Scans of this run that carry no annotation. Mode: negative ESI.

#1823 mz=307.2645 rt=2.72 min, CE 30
* (307.264,100)
* (76.814,1)

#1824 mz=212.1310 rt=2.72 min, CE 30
* (148.112,100)
* (146.097,46)
* (141.000,29)
* (92.049,28)
* (136.043,22)
* (156.012,21)
* (134.027,6)

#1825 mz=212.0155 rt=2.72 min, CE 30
* (148.112,100)
* (146.097,43)
* (141.001,35)
* (92.049,28)
* (136.043,23)
* (156.011,22)
* (134.027,6)

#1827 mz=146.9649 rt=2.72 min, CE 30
* (96.939,100)
* (93.988,95)
* (144.118,91)
* (101.919,89)
* (131.155,86)
* (131.121,81)
* (122.136,78)
* (93.919,75)
* (90.877,74)
* (126.139,74)

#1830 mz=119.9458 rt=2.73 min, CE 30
* (120.055,100)
* (120.019,11)

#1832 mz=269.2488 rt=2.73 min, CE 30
* (269.249,100)
* (269.179,1)
* (269.338,1)

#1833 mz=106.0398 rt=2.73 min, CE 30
* (106.040,100)
* (90.009,3)
* (103.498,2)
* (83.355,2)

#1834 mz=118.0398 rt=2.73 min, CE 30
* (118.040,100)
* (91.029,64)
* (100.925,37)

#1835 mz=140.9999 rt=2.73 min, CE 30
* (84.396,100)
* (102.539,84)

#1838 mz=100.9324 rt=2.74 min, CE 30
* (100.932,100)
* (99.925,75)

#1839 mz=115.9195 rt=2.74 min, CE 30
* (115.920,100)
* (89.013,73)
* (99.925,35)
* (95.859,8)

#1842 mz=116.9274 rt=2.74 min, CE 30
* (116.927,100)
* (99.925,22)
* (90.008,1)

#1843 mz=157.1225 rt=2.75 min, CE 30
* (157.122,100)
* (113.925,49)
* (98.938,16)
* (130.040,4)
* (114.933,2)
* (91.029,1)
* (116.024,1)
* (93.052,1)
* (89.013,1)
* (80.073,1)
* (139.988,1)
* (149.161,1)

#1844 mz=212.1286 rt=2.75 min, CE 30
* (148.112,100)
* (146.096,43)
* (141.000,35)
* (92.049,28)
* (136.043,23)
* (156.012,19)

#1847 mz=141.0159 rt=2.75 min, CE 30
* (141.020,100)
* (92.181,19)
* (87.896,18)

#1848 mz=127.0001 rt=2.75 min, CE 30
* (106.302,100)
* (80.253,75)
* (121.612,75)

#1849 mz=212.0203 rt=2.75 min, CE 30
* (148.112,100)
* (146.097,46)
* (141.000,31)
* (92.049,28)
* (156.012,22)
* (136.043,20)
* (134.027,5)

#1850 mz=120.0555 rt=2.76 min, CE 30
* (120.056,100)
* (73.121,6)
* (86.731,6)
* (81.510,5)

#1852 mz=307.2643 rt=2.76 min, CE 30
* (307.264,100)
* (289.253,1)

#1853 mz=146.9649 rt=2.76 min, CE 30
* (117.774,100)
* (93.732,97)
* (141.117,87)
* (71.501,85)

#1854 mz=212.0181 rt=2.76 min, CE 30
* (148.112,100)
* (146.097,46)
* (92.049,29)
* (141.000,29)
* (136.043,25)
* (156.012,22)
* (134.027,7)
* (212.014,6)

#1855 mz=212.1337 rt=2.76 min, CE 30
* (148.112,100)
* (146.097,44)
* (141.001,28)
* (92.049,27)
* (156.011,21)
* (136.043,20)

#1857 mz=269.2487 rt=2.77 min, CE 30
* (269.248,100)
* (187.009,2)
* (159.013,1)
* (186.957,1)
* (83.050,1)
* (161.090,1)
* (94.075,1)

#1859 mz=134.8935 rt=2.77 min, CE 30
* (134.894,100)
* (99.924,2)
* (97.078,2)

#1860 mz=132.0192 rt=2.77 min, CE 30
* (77.013,100)
* (91.029,68)
* (105.045,35)
* (83.031,27)

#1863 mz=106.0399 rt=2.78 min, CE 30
* (106.040,100)
* (90.250,3)
* (70.865,3)
* (83.722,2)

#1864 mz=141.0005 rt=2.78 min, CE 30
* (81.411,100)
* (91.514,75)

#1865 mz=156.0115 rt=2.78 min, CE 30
* (156.012,100)
* (92.049,47)
* (129.045,2)
* (79.980,2)
* (85.039,1)
* (74.067,1)

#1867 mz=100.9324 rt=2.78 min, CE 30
* (100.932,100)
* (99.925,91)

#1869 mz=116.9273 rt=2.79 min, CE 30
* (116.927,100)
* (99.925,21)
* (90.008,2)
* (108.910,1)

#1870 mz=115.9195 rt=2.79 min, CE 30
* (115.920,100)
* (89.013,54)
* (99.925,21)

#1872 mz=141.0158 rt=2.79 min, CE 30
* (141.019,100)
* (138.967,35)
* (110.673,30)

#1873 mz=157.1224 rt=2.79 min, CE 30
* (157.122,100)
* (113.925,75)
* (98.938,22)
* (130.040,6)
* (114.933,4)
* (116.024,2)
* (89.013,1)

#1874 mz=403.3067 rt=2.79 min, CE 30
* (116.972,100)
* (135.156,77)
* (315.820,67)

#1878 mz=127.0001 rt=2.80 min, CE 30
* (88.077,100)
* (98.964,100)
* (117.159,94)
* (119.981,90)
* (106.136,89)
* (72.034,83)
* (113.084,83)
* (122.888,82)
* (75.042,82)
* (74.952,80)
* (78.059,80)
* (77.967,78)
* (115.897,76)
* (87.020,72)

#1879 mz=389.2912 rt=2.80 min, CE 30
* (213.785,100)
* (100.114,14)
* (104.563,14)
* (80.741,13)

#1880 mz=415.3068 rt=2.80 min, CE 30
* (220.719,100)
* (271.625,64)
* (112.843,63)
* (84.170,54)

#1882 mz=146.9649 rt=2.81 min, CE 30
* (74.058,100)
* (76.239,85)

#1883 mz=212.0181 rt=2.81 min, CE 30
* (148.112,100)
* (146.096,47)
* (141.000,33)
* (92.049,31)
* (136.043,24)
* (156.012,19)
* (212.014,6)
* (134.027,6)

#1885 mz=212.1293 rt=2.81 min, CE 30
* (148.112,100)
* (146.096,45)
* (141.001,34)
* (92.049,32)
* (156.012,21)
* (136.043,21)
* (134.027,6)

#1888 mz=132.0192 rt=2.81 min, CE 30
* (91.029,100)
* (77.013,93)
* (88.039,27)

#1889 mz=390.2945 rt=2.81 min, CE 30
* (219.195,100)
* (119.945,79)
* (314.178,67)
* (219.174,64)

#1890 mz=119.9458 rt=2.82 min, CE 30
* (76.742,100)
* (92.486,92)
* (113.211,87)

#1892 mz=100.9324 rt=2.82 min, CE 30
* (100.932,100)
* (99.925,76)
* (100.959,1)

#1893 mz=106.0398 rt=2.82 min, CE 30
* (106.040,100)
* (103.384,2)
* (82.706,2)

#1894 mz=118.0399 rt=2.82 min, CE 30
* (118.040,100)
* (91.029,52)
* (100.925,33)
* (75.972,8)
* (81.877,8)

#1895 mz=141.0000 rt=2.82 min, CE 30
* (122.389,100)

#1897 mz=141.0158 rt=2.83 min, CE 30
* (141.020,100)
* (107.593,51)
* (76.209,44)
* (114.009,43)

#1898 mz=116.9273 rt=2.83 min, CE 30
* (116.927,100)
* (99.925,22)
* (90.008,2)

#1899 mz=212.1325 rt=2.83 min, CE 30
* (148.112,100)
* (146.097,50)
* (141.001,31)
* (92.049,27)
* (136.043,24)
* (156.011,19)

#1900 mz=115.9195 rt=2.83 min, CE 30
* (115.920,100)
* (89.013,71)
* (99.925,13)
* (94.990,9)

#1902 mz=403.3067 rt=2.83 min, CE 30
* (218.554,100)
* (218.576,77)
* (114.053,43)
* (129.532,39)

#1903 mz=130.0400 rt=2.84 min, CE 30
* (130.040,100)
* (89.013,44)
* (102.093,11)
* (88.935,10)
* (93.082,10)

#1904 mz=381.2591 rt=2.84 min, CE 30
* (217.003,100)
* (255.125,22)
* (217.040,22)
* (80.910,15)

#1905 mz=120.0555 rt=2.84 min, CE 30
* (120.056,100)
* (96.127,5)
* (100.006,5)

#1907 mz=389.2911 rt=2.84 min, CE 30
* (217.698,100)
* (217.676,57)
* (85.703,38)
* (212.926,36)
* (225.106,33)
* (132.973,33)
* (96.154,32)

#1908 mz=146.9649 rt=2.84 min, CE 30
* (113.665,100)
* (98.726,89)
* (82.614,88)

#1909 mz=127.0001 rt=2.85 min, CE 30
* (77.518,100)
* (114.553,98)
* (99.115,91)
* (112.370,88)
* (94.953,83)

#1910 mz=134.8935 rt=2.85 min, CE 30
* (134.894,100)
* (104.229,2)
* (87.394,1)

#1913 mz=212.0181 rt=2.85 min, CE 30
* (148.112,100)
* (146.097,47)
* (141.000,31)
* (92.049,28)
* (136.043,22)
* (156.011,21)
* (134.027,5)

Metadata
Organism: Homo sapiens
Acquired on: Thermo Q Exactive HF hybrid Orbitrap
Sample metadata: time: 12 days; material: iPSC-derived cardiomyocytes; mass range: lowmz; method: reversed phase C18, negative mode; treatment: fatty acid supplementation; genotype: HADHA mutant
Dataset: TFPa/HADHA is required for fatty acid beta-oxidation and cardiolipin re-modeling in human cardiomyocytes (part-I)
